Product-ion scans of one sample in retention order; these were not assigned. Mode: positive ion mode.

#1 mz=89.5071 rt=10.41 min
[76.998, 26] | [77.997, 56] | [87.004, 999] | [87.060, 23] | [87.093, 23] | [87.117, 31]

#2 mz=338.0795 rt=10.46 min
[84.960, 311] | [159.977, 163] | [188.875, 158] | [211.131, 163] | [239.007, 173] | [254.948, 168] | [271.075, 218] | [315.063, 999] | [331.118, 415] | [332.134, 163]

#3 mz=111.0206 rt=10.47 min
[78.002, 21] | [87.004, 999] | [88.004, 32] | [96.009, 751] | [97.011, 55] | [98.007, 33] | [99.013, 27] | [99.947, 47] | [105.015, 41] | [106.015, 78]

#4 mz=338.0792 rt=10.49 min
[84.958, 191] | [199.969, 135] | [270.058, 160] | [296.992, 128] | [297.063, 146] | [313.065, 219] | [313.107, 135] | [315.065, 999] | [331.121, 506] | [336.083, 184]

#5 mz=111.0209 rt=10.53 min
[78.000, 80] | [87.004, 912] | [88.004, 45] | [90.946, 32] | [96.009, 999] | [97.009, 124] | [98.007, 24] | [100.013, 26] | [105.014, 152] | [106.014, 109]

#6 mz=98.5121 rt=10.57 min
[86.008, 64] | [87.005, 974] | [90.949, 54] | [96.009, 999] | [96.081, 42]

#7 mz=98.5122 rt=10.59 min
[87.003, 999] | [90.948, 124] | [96.009, 568]

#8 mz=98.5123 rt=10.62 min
[77.003, 52] | [80.030, 29] | [82.998, 71] | [86.009, 48] | [87.004, 521] | [90.947, 39] | [95.014, 62] | [96.010, 999]

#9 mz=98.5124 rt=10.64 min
[86.007, 54] | [87.004, 962] | [90.952, 91] | [95.012, 88] | [95.886, 80] | [96.010, 999] | [97.008, 151]

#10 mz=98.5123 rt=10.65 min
[86.004, 105] | [87.004, 999] | [88.026, 48] | [89.002, 79] | [90.949, 44] | [96.010, 929]

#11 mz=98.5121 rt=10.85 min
[80.006, 102] | [86.926, 106] | [87.004, 494] | [96.009, 999]

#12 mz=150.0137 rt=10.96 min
[80.993, 116] | [82.069, 121] | [118.909, 63] | [122.020, 121] | [125.960, 101] | [132.004, 106] | [146.995, 130] | [150.014, 999]

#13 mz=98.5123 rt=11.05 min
[78.000, 136] | [81.938, 54] | [87.003, 361] | [96.007, 999]

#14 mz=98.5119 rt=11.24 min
[76.309, 47] | [87.004, 964] | [95.011, 101] | [96.009, 999] | [98.513, 86]

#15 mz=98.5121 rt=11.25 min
[78.000, 100] | [86.005, 107] | [87.003, 999] | [90.947, 63] | [96.009, 496]

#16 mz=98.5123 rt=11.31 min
[87.004, 620] | [90.939, 31] | [95.901, 57] | [96.009, 999]

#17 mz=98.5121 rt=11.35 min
[77.999, 69] | [87.003, 891] | [90.948, 125] | [96.010, 999]

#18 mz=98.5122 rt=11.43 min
[77.998, 52] | [87.003, 999] | [87.950, 62] | [90.955, 52] | [90.981, 74] | [95.011, 76] | [96.010, 765] | [97.008, 89]

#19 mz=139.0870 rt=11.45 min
[78.929, 74] | [94.064, 96] | [95.050, 71] | [96.056, 105] | [105.045, 87] | [108.063, 84] | [109.071, 148] | [121.075, 411] | [126.019, 93] | [139.088, 999]

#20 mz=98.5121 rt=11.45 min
[86.001, 136] | [87.004, 999] | [96.010, 664]

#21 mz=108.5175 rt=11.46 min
[78.000, 86] | [86.006, 212] | [87.004, 953] | [95.012, 103] | [96.008, 999] | [97.001, 73] | [99.012, 116] | [104.018, 116] | [105.019, 142] | [106.018, 116]

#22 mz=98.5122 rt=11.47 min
[87.004, 597] | [90.918, 48] | [90.950, 65] | [96.009, 999]

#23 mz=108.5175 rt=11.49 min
[86.006, 111] | [87.004, 635] | [88.114, 48] | [95.010, 117] | [95.033, 50] | [96.010, 999] | [97.009, 59] | [104.017, 59] | [105.015, 264] | [106.013, 86]

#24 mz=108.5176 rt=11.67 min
[86.007, 251] | [86.097, 84] | [87.005, 545] | [96.008, 999]

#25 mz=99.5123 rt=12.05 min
[74.936, 81] | [83.994, 58] | [87.005, 72] | [88.005, 211] | [89.005, 56] | [93.000, 27] | [97.009, 999] | [98.007, 172]

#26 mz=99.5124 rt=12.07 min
[78.997, 101] | [84.948, 33] | [88.004, 267] | [89.005, 87] | [89.948, 72] | [94.937, 52] | [95.999, 50] | [97.008, 999] | [98.005, 93]

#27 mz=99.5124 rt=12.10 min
[78.999, 103] | [87.004, 55] | [88.003, 192] | [92.948, 47] | [97.010, 999] | [98.005, 313]

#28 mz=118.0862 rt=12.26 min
[76.931, 195] | [85.008, 215] | [112.954, 103] | [118.088, 999]

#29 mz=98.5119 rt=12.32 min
[87.005, 447] | [96.010, 999] | [97.002, 146]

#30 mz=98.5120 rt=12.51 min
[77.986, 40] | [78.003, 54] | [87.005, 773] | [88.024, 45] | [90.947, 140] | [96.009, 999]

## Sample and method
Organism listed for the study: Escherichia coli
Mass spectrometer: maXis 4G
Sample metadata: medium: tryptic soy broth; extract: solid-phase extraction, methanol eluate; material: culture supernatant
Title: AMG Bloom Attack
Keywords: bacteria, cultures, bloom
